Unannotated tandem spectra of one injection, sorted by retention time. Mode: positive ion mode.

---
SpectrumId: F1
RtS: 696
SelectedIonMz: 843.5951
mz: [233.1841, 269.2459, 307.2609, 308.2680, 322.2000, 341.2599, 485.2857, 497.3091, 518.2692, 773.5157, 774.5215, 775.5320, 776.5350, 795.4911, 839.6369, 840.6458, 841.6312, 843.5939]
intensity: [7, 10, 13, 9, 4, 5, 5, 12, 6, 36, 9, 6, 8, 5, 11, 7, 5, 100]

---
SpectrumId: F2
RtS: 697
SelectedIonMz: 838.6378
mz: [133.0848, 217.1498, 233.1895, 234.1960, 277.2142, 307.2620, 308.2662, 497.3107, 498.3083, 773.5212, 774.5206, 835.5897, 836.5621, 838.6421]
intensity: [7, 7, 15, 6, 10, 100, 22, 14, 6, 60, 20, 8, 10, 77]

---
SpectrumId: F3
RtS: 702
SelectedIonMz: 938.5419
mz: [157.1175, 235.1535, 514.1978, 525.2082, 555.1888, 556.1840, 586.2048, 596.2045, 601.2325, 602.2320, 603.2297, 604.2382, 660.2411, 661.2524, 662.2267, 775.5321, 879.5130, 938.5385]
intensity: [4, 5, 4, 10, 9, 6, 5, 4, 100, 58, 39, 13, 5, 6, 4, 4, 5, 51]

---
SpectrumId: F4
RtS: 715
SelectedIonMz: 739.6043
mz: [737.5081, 737.5795, 739.6035]
intensity: [7, 16, 100]

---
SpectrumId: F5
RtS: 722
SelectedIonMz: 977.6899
mz: [277.2148, 309.2780, 310.2814, 311.2898, 972.7437, 973.7319, 974.7438, 975.7574, 977.6895]
intensity: [5, 23, 19, 6, 10, 13, 12, 6, 100]

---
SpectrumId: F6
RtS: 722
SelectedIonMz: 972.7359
mz: [233.1909, 273.2587, 277.2143, 278.2182, 309.2776, 310.2815, 737.5022, 782.5263, 970.6773, 972.7355]
intensity: [18, 8, 15, 5, 100, 27, 6, 9, 6, 84]

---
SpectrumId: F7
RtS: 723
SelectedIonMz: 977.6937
mz: [121.0628, 148.0842, 233.1879, 277.2118, 309.2780, 310.2849, 311.2861, 335.2884, 972.7222, 973.7288, 974.7573, 975.6632, 977.6954]
intensity: [5, 3, 5, 5, 27, 12, 5, 3, 5, 7, 11, 3, 100]

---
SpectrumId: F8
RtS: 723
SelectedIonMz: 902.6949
mz: [121.0633, 233.1895, 259.2032, 277.2167, 278.2184, 283.2640, 284.2648, 723.4716, 776.5277, 900.6598, 902.6874]
intensity: [9, 16, 10, 13, 9, 100, 44, 6, 7, 7, 59]

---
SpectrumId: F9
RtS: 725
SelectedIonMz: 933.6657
mz: [178.1162, 233.1912, 234.1980, 277.2235, 309.2779, 310.2838, 311.2893, 336.2996, 577.2656, 625.2727, 801.5312, 928.7034, 929.7156, 930.7148, 931.6063, 931.6620, 931.7212, 933.6657]
intensity: [2, 3, 2, 3, 23, 13, 3, 2, 2, 2, 3, 3, 10, 3, 2, 3, 5, 100]

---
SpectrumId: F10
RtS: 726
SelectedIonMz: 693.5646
mz: [199.0894, 693.5638]
intensity: [6, 100]

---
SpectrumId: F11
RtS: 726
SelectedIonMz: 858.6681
mz: [149.0993, 165.0893, 209.1152, 231.1010, 233.1907, 259.2080, 277.2115, 278.2231, 283.2631, 284.2669, 285.2697, 327.2868, 497.3708, 579.3475, 775.5151, 789.5557, 856.6342, 858.6675]
intensity: [6, 7, 6, 4, 4, 5, 13, 5, 100, 30, 9, 5, 5, 6, 6, 7, 5, 56]

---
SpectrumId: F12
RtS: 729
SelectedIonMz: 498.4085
mz: [186.1127, 196.1139, 282.2302, 308.2366, 355.2241, 386.2830, 426.3142, 427.3196, 496.5687, 498.4121]
intensity: [5, 9, 7, 10, 5, 13, 20, 17, 5, 100]

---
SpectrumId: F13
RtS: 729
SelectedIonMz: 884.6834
mz: [117.0887, 121.0641, 121.0997, 133.0880, 147.0841, 149.0929, 233.1902, 234.1920, 266.2420, 273.2635, 277.2181, 278.2189, 309.2785, 310.2817, 353.3022, 882.6758, 884.6822]
intensity: [3, 4, 4, 3, 7, 6, 8, 4, 3, 3, 8, 3, 100, 18, 3, 2, 43]

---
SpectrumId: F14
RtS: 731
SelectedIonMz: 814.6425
mz: [147.0831, 233.1893, 277.2127, 278.2164, 283.2639, 284.2654, 313.2766, 751.5437, 811.5690, 811.7164, 812.5762, 814.6410]
intensity: [5, 8, 7, 4, 100, 22, 6, 8, 4, 5, 5, 44]

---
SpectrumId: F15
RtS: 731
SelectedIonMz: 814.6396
mz: [121.0650, 135.0753, 147.0840, 165.0958, 231.1694, 233.1884, 234.1882, 277.2121, 281.2483, 283.2626, 284.2667, 751.5303, 752.5430, 814.6371]
intensity: [5, 4, 5, 5, 5, 9, 5, 6, 3, 100, 32, 8, 5, 42]

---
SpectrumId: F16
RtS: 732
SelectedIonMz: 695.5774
mz: [693.5541, 695.5780]
intensity: [10, 100]

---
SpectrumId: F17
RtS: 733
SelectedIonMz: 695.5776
mz: [693.5609, 695.5796]
intensity: [8, 100]

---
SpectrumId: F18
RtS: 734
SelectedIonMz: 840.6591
mz: [121.0660, 133.0859, 149.1303, 151.1128, 165.0914, 233.1903, 234.1945, 247.2424, 259.2035, 277.2184, 309.2796, 310.2832, 310.3263, 311.2881, 335.2885, 354.3163, 533.2574, 840.6586]
intensity: [3, 2, 2, 2, 4, 8, 2, 2, 3, 8, 100, 23, 2, 6, 2, 2, 2, 44]

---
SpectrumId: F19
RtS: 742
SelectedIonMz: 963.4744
mz: [328.0555, 328.1341, 329.0542, 330.0511, 428.1368, 534.1029, 535.1038, 536.0966, 537.1028]
intensity: [39, 8, 6, 9, 8, 100, 48, 16, 5]

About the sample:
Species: Cyanobacteria
MS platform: maXis
Study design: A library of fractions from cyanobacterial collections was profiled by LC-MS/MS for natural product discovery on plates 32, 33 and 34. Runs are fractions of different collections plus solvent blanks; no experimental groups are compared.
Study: Cyanobacteria Plate 32 33 34
Tags: cyanobacterial extracts
